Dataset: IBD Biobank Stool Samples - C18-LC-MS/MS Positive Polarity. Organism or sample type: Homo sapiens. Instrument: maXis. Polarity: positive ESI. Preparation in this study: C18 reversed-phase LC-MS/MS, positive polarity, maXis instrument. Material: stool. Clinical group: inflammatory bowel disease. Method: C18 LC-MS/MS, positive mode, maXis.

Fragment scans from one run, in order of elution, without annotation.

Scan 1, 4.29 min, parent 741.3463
strong (>30%): 326.1924 741.3512
medium (5-30%): 136.0684 143.1085 159.0839 163.0307 173.0812 188.0658 201.1099 215.1298 223.0446 242.1438 245.0606 249.1505 258.1062 260.1305 288.1221 327.1932 341.2018 513.2150 516.2003 722.2969

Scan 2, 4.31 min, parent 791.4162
strong (>30%): 185.0880 265.1495 272.1557 284.1568 315.2009 408.2194 449.2301 450.2338
medium (5-30%): 167.0815 187.1038 201.1175 213.1121 251.0923 266.1467 285.1678 343.1894 344.1901 431.2253 440.2439 520.2661 527.2643 626.3376

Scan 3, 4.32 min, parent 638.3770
strong (>30%): 183.1443 186.1196 213.1194 214.1176 215.1346 225.1205 324.1873
medium (5-30%): 120.0776 136.0751 180.0963 182.0750 191.0795 197.1233 201.1205 212.1408 216.1156 225.0939 229.1483 294.1389 311.1628 424.2574 425.2751

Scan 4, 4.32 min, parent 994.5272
strong (>30%): 768.3655 769.3661
medium (5-30%): 227.1689 574.2647 671.3138 672.3214 770.3682 994.5307
weak (<5%): 126.0522 195.1110 199.1750 324.2262 421.2729 422.2719 508.2322 637.2729 734.3969 771.3774

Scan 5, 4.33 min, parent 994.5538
strong (>30%): 768.3832 769.3851
medium (5-30%): 671.3309 770.3898 994.5519
weak (<5%): 126.0561 195.1156 199.1792 227.1757 421.2812 443.1867 508.2405 574.2762 637.2874 672.3340

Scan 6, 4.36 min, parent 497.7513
strong (>30%): 102.0485 126.0465 132.0941 136.0683 154.0776 163.0311 167.1080 177.0441 185.0818 195.1027 197.1160 199.1693 215.1289 222.0827 227.1640 243.1197 282.1277 314.1192 379.1783 411.1670 443.1553 481.2195

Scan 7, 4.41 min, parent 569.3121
strong (>30%): 183.1066 211.1021 339.1566
medium (5-30%): 101.0666 110.0692 139.0368 159.0853 160.0882 169.1285 171.1067 184.1089 195.1044 200.0645 201.1146 212.1042 215.1340 228.1282 269.0820 296.1920 311.1620 318.1041 340.1568

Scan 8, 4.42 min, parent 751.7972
strong (>30%): 187.1390 215.1317 245.1071
medium (5-30%): 101.0660 120.0740 173.1236 186.0803 188.1407 207.1086 216.1355 231.1048 248.1327 251.0453 259.1006 274.1261 276.1251 298.1654 316.1741 342.1895 373.1369 390.1588 407.0966

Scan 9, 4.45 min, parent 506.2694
strong (>30%): 159.1166 202.0903 219.1169 320.1657
medium (5-30%): 120.0835 129.0658 130.0664 132.0834 151.0770 159.0941 160.0789 187.1119 199.1837 201.1270 203.0901 220.1205 229.1234 231.1169 255.1172 259.1127 284.1110 321.1685

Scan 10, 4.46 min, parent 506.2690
strong (>30%): 159.1151 202.0897 219.1155 320.1652
medium (5-30%): 129.1040 132.0845 136.0761 151.0760 160.0782 160.1196 180.1082 187.1090 201.1246 202.1308 203.0941 215.1443 220.1185 229.1209 229.1620 259.1109 260.1462 288.1569

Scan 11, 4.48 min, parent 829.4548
strong (>30%): 829.4521
medium (5-30%): 126.0566 135.0493 148.8909 159.1115 163.0415 201.1270 204.0896 213.0912 235.1136 263.1439 278.1524 297.1310 303.1729 347.6851 529.2061 536.7412 545.1740 584.0306 589.7128 637.3194 708.8583

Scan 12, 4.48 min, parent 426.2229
strong (>30%): 180.1046
medium (5-30%): 124.0769 125.0802 181.1079 303.1747 426.2238
weak (<5%): 120.0844 132.1018 138.0966 180.1410 182.1104 188.0706 206.1213 210.0578 245.0962 283.1797 304.1793

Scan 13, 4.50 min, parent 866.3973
strong (>30%): 215.1402 279.1016 441.2379
medium (5-30%): 120.0798 129.0996 204.0904 213.0859 216.1411 227.1028 251.1051 279.1724 346.1731 366.1406 423.2243 436.1950 442.2443 443.2379 493.1847 523.2236 588.3011 652.2681 866.3952

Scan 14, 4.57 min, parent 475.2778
strong (>30%): 120.0770 229.1478
medium (5-30%): 219.1424 230.1499
weak (<5%): 121.0802 183.1438 217.1265 220.1450 247.1347 376.2119

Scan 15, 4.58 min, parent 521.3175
strong (>30%): 120.0775 159.0865 199.1724 227.1661 295.1538
medium (5-30%): 133.0981 136.0718 143.1177 146.1145 171.0676 180.0968 182.0760 197.1220 200.1767 206.0773 242.1391 253.1181 267.0939 296.1532 301.1151 302.1431 410.2475

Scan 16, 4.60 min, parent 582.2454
strong (>30%): 136.0646 188.0547 205.0798 249.1397 277.1309 306.1198
medium (5-30%): 137.0688 189.0574 206.0852 215.0619 215.1202 231.0625 245.0719 250.1407 260.1180 270.1012 278.1349 288.1097 307.1225 316.1028 378.1684 401.1828

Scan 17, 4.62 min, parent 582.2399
strong (>30%): 136.0633 188.0534 205.0777 249.1371 277.1273 306.1169
medium (5-30%): 102.0436 132.0673 137.0640 159.0745 169.0583 203.0659 215.1188 245.0702 250.1408 260.1164 278.1325 288.1074 307.1200 316.1037 378.1710 401.1792

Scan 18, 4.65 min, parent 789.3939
strong (>30%): 136.0657 214.1419 215.1224 242.1309 281.1375 299.1501 367.2055 368.2043 378.1753 394.2188 395.2032 412.2303 462.2057 558.2543 575.2733 771.3940 772.3782 789.3979
medium (5-30%): 130.0558 379.1805 547.2876 557.2686

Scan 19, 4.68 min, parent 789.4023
strong (>30%): 136.0675 169.1239 215.1272 224.1269 242.1368 299.1531 367.2143 378.1802 412.2314 575.2822
medium (5-30%): 163.0294 187.0981 197.1142 214.1422 229.1428 262.1133 284.1310 292.1008 308.0474 334.1579 395.2077 789.4043

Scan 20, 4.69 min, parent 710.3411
strong (>30%): 219.1352 247.1287 360.2070
medium (5-30%): 110.0627 120.0729 129.0953 147.1033 197.1160 216.0862 220.1398 229.1420 233.1493 245.1085 248.1331 260.1862 361.1746 361.2124 457.2093 457.7112 507.2657 526.1886 654.2402

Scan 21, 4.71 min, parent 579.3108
strong (>30%): 187.1334
medium (5-30%): 129.0950 136.0663 143.1090 147.1049 159.0829 188.1386 197.1134 199.1685 201.1098 215.1243 227.1601 229.1050 230.0646 249.1465 260.1808 328.0594 345.0858 430.1685 456.2130 458.1602 571.2419

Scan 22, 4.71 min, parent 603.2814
strong (>30%): 143.1108 159.0830 171.1034 287.1224 300.1384
medium (5-30%): 102.0492 130.0576 132.0719 157.0532 160.0860 170.0502 259.1304 270.1091 272.1438 288.1207 298.1029 301.1438 304.1493 316.1140 343.1464 458.2046 486.2061

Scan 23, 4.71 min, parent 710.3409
strong (>30%): 219.1375 247.1312 248.1297 360.2090 457.2082
medium (5-30%): 110.0641 120.0725 197.1177 199.1663 201.1105 217.1219 220.1405 233.1501 244.1115 261.1483 300.1003 315.1917 361.2092 457.7108 563.2376 654.2289 655.2612

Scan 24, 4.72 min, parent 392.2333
strong (>30%): 120.0734 199.1697 233.1500
medium (5-30%): 121.0786 135.0721 136.0688 150.0470 163.0323 164.9833 199.0204 203.0702 204.0869 221.1172 227.1684 230.1193 245.1666 262.0406 264.0481 279.1521 280.1563 330.1598 355.0637

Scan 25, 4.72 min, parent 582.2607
strong (>30%): 187.1337
medium (5-30%): 120.0725 130.0573 130.0770 136.0681 147.1033 163.0342 183.1028 187.0929 187.1671 188.1335 201.1113 215.1238 227.1618 229.1413 230.0614 257.0765 342.1867 345.0847 346.0940 458.1629 486.3409

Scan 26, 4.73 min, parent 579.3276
strong (>30%): 187.1389 215.1337 345.0937
medium (5-30%): 130.0613 143.1127 147.1088 163.0341 185.1639 188.1408 199.1768 201.1187 207.1089 214.1502 230.0713 260.1864 268.1252 330.1599 343.1492 346.0933 413.1586 514.1743 536.1895

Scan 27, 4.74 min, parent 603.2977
strong (>30%): 120.0770 143.1147 159.0872 171.1068 288.1299 300.1461
medium (5-30%): 144.1176 163.0319 170.0566 235.1332 252.1050 270.1134 287.1326 287.1843 295.0899 298.1088 302.1623 304.1597 343.1603 368.1283 382.1078 441.1915

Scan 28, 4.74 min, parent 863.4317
strong (>30%): 299.1284 357.1660 430.2180 470.2507
medium (5-30%): 101.0681 132.0995 155.0778 177.0527 195.1124 201.1205 212.0951 214.1532 219.1262 228.1307 229.1074 302.1194 339.1574 412.2036 431.2173 441.2574 442.2559 559.2728

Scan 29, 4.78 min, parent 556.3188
strong (>30%): 243.1645
medium (5-30%): 120.0776 146.1150 173.0886 175.1159 177.0513 183.0717 201.0816 202.0886 211.1367 244.1655 264.0898 298.1357 352.2004
weak (<5%): 129.1000 143.1102 155.0748 187.0995 229.1490 245.1618 296.9890 359.1644

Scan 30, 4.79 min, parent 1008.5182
strong (>30%): 782.3564 783.3615
medium (5-30%): 227.1625 421.2661 588.2604 685.3085 686.3118 784.3682 1008.5152
weak (<5%): 195.1026 199.1691 204.0753 229.1462 379.1820 411.1677 443.1495 472.1909 509.2243 589.2614 734.3661 785.3644 1006.5104

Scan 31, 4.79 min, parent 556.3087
strong (>30%): 243.1596
medium (5-30%): 117.0330 136.0679 146.1124 147.1094 155.0750 159.0843 163.0316 173.0840 183.0614 200.1286 201.0773 201.1128 215.1335 223.1334 227.1643 229.1432 230.1461 244.1619 314.1508 381.1131 554.2097

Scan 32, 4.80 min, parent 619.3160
strong (>30%): 143.1113 171.1049 323.1567 341.1656 455.9648 477.9666 539.9804 557.9944
medium (5-30%): 171.0676 172.1062 173.1191 254.1418 259.1904 272.1473 284.1461 329.9432 393.9507 415.2398 415.9568 454.2438 475.9720 540.9828

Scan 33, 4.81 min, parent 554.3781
strong (>30%): 199.1750 227.1701 229.1487 243.1637
medium (5-30%): 136.0707 173.0856 200.1817 201.0824 228.1734 230.1538 244.1686 328.2144
weak (<5%): 129.0994 146.1146 155.0754 159.0880 183.0727 183.1456 211.1379 297.1486 308.0656 356.2420

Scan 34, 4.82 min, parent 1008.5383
strong (>30%): 782.3745 783.3785
medium (5-30%): 126.0526 227.1674 379.1921 443.1626 508.2299 685.3255 686.3246 784.3802 1008.5344
weak (<5%): 167.1168 168.0607 195.1079 229.1553 294.1696 588.2711 637.2671 638.2667 640.2537 667.3157 785.3719

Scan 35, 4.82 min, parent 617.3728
strong (>30%): 130.0688 143.1129 157.0910 171.0731 171.1101 185.0872 201.1188 259.1933 266.1457 284.1514 323.1618 341.1726 415.2475 454.2583 539.9885
medium (5-30%): 159.1101 161.0914 167.0768 172.0773 302.1411 316.1480 343.1553

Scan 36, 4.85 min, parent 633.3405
strong (>30%): 633.3376
medium (5-30%): 110.0733 143.1148 163.0373 171.1117 177.0781 199.1039 205.0947 211.1436 239.1436 245.1971 261.1297 277.0610 287.1478 300.1570 310.2220 319.1180 327.2025 393.2161 525.2996 630.3317 631.3287

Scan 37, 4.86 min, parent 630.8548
strong (>30%): 120.0787 131.0681 143.1170 163.0366 168.0830 186.0951 188.0684 199.0967 201.1171 203.1123 216.0983 217.0753 229.1541 244.1669 393.2105 411.1906 434.2071 437.2295 469.2779 481.2666 568.3467 612.3076

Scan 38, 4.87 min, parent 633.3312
strong (>30%): 120.0762 129.0921 133.0791 137.0554 142.0565 147.1016 159.0798 177.1008 187.0964 195.0594 201.1097 217.0884 229.1458 287.1287 328.1204 343.1462 344.1540 481.2354 508.1799 630.2969 630.8027 631.7949

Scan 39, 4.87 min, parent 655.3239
strong (>30%): 652.8076 655.3180
medium (5-30%): 119.0398 132.0896 133.0791 136.0693 163.0274 171.1023 173.1218 177.1081 181.1149 201.1117 229.1401 245.0974 261.1453 283.1500 311.1550 327.1849 375.1812 481.2362 652.3151 653.3212

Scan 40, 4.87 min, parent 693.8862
strong (>30%): 169.1258 183.1388 186.1130 211.1337 214.1062 244.1520 310.1919 341.2030 342.1998 482.7778 510.2666
medium (5-30%): 110.0648 136.0689 163.0295 169.0869 312.1768 482.2721 492.1652 579.3350 587.3270 624.3643 631.2554

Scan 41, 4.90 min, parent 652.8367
strong (>30%): 133.0764 155.0616 157.1311 159.0871 163.0303 164.0338 172.1111 183.0681 199.0839 214.1026 227.1642 229.1383 243.1129 259.1031 261.1185 291.1526 298.1186 323.1525 393.1893 437.2106 481.2336 497.2491

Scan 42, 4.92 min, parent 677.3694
strong (>30%): 675.3546 677.3633
medium (5-30%): 120.0810 130.0734 133.0852 136.0770 177.0522 177.1126 198.1234 207.1125 228.1330 240.1312 245.1255 261.1323 301.1577 302.1454 349.1774 350.1318 393.2010 481.2608 674.3548 674.8574

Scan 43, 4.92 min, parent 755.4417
strong (>30%): 256.1428 284.1384 360.1898 383.2071 529.2731 530.2785
medium (5-30%): 125.0696 139.0844 156.0751 159.0918 197.1666 199.1824 213.0939 227.1743 244.0930 246.1419 258.1606 296.1991 357.1674 361.2086 362.1818 480.1425

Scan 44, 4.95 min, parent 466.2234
strong (>30%): 344.1646
medium (5-30%): 271.1353 285.1531 343.1589 345.1678 466.2207
weak (<5%): 120.0783 130.0636 136.0726 156.0751 171.1079 179.0916 185.0898 211.1187 211.1408 212.1280 225.1330 226.1336 283.1403 286.1554 337.2422 346.1698

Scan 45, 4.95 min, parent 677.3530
strong (>30%): 674.3391 677.3485
medium (5-30%): 120.0764 133.0806 136.0714 163.0357 173.1210 176.0984 187.1429 199.1748 201.1182 211.1027 213.1185 243.1112 245.1241 273.1238 344.1371 393.2021 419.2234 525.2754 641.2784 674.8542

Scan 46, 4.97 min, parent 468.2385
strong (>30%): 344.1658
medium (5-30%): 285.1528 343.1575 345.1680 468.2374
weak (<5%): 121.0842 212.1223 225.1339 271.1369 283.1369 286.1564 346.1723 466.2243

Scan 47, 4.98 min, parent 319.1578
strong (>30%): 148.0718 166.0817 194.0758
medium (5-30%): 95.0836 106.0614 120.0810 124.0743 132.0756 133.0801 134.0576 136.0734 149.0757 167.0850 176.0656 184.0714 195.0806 203.0655 228.0924 259.1341 259.1834 273.1542
weak (<5%): 256.0988

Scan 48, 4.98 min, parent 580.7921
strong (>30%): 215.1346 245.1211
medium (5-30%): 118.0872 156.0696 163.0331 171.0688 180.0951 187.1039 189.0676 201.1211 213.0827 217.1356 242.1490 268.1234 290.1436 333.2206 337.1615 340.1294 354.0939 358.0923 446.1324 482.1704

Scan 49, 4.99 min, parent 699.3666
strong (>30%): 699.3632
medium (5-30%): 131.0682 133.0823 143.1133 163.0675 166.0866 177.1032 201.1179 215.1302 243.1207 244.0885 258.1398 322.1255 349.1717 350.1885 433.1980 438.2353 481.2458 669.0881 696.3516 696.4428 696.8527

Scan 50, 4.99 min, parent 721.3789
strong (>30%): 133.0806 215.1316 247.1380 263.1312 343.1494 394.1751 479.2596 721.3767
medium (5-30%): 132.0965 136.0714 177.0498 177.1068 185.0901 235.1392 258.1348 260.0962 261.1318 346.1569 381.0294 481.2302 507.2478 718.3720

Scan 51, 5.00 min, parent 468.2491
strong (>30%): 344.1716
medium (5-30%): 271.1425 285.1597 343.1634 345.1747 468.2475
weak (<5%): 120.0781 166.0845 212.1303 225.1383 226.1451 272.1464 283.1406 284.1473 286.1609 346.1768

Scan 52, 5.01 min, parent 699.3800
strong (>30%): 699.3760
medium (5-30%): 120.0817 133.0854 163.0306 177.1092 201.1244 229.1521 245.1306 304.1335 339.1669 347.1745 383.1929 393.2051 401.1887 424.1100 438.2444 458.2179 481.2606 525.2872 696.3603 696.8721 697.3689

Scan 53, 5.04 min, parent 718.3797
strong (>30%): 120.0858 133.0862 159.0902 211.1431 217.1015 349.1784 393.2060 437.2328 525.2973 718.3791
medium (5-30%): 116.0679 126.0534 175.0996 199.1805 240.1654 243.1292 420.1526 466.2349 486.2737 569.3056 656.3351 712.3836

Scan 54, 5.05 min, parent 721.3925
strong (>30%): 721.3909
medium (5-30%): 120.0820 133.0854 141.1011 167.1155 177.0528 177.1114 183.1483 201.1241 233.1263 263.1382 268.1629 303.1678 349.1865 393.2085 420.2300 437.2349 475.2104 481.2625 525.2889 718.3755 718.8792

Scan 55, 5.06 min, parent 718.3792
strong (>30%): 120.0786 136.0728 139.0400 143.1170 155.0799 177.1100 183.1508 187.0898 195.1146 211.1477 215.1418 230.1614 263.1417 302.1337 376.2003 393.2067 437.2345 475.2056 494.2700 594.3060 712.8734 718.3835

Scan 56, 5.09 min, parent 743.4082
strong (>30%): 743.3995
medium (5-30%): 133.0849 173.1308 229.1168 261.1294 371.2283 465.2548 664.0515 740.3939 740.8980 741.3945
weak (<5%): 166.0907 177.0529 177.1120 201.1240 229.1503 245.1210 269.1456 457.2722 462.2090 463.2527 525.2822

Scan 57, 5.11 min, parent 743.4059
strong (>30%): 743.4019
medium (5-30%): 130.0443 133.0850 136.0728 177.0525 180.0998 187.1060 227.1093 229.1183 243.1239 261.1327 335.1629 393.2138 462.2314 481.2696 505.2540 569.3071 639.3266 740.3911 740.8987 741.3942 741.8884

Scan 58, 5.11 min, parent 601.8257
strong (>30%): 201.1237 229.1155
medium (5-30%): 145.0970 147.1129 159.0863 186.1217 202.0794 213.1590 215.1353 223.1113 233.1668 244.1630 255.1107 302.1092 312.1544 327.1982 333.1212 338.1662 359.1687 362.1262 383.1911 416.1960

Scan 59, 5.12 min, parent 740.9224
strong (>30%): 133.0845 137.0568 156.0473 177.0515 177.1145 178.1106 194.0842 200.1343 201.1226 216.1263 239.1472 272.1769 274.1053 305.1658 313.0674 327.2030 418.2133 437.2402 481.2657 516.1945 581.2654 737.3112

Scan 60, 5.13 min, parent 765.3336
strong (>30%): 519.1974 520.2000 765.3340
medium (5-30%): 521.2012 640.2505 641.2553 642.2649
weak (<5%): 501.1837 643.2704 644.2795 763.3183
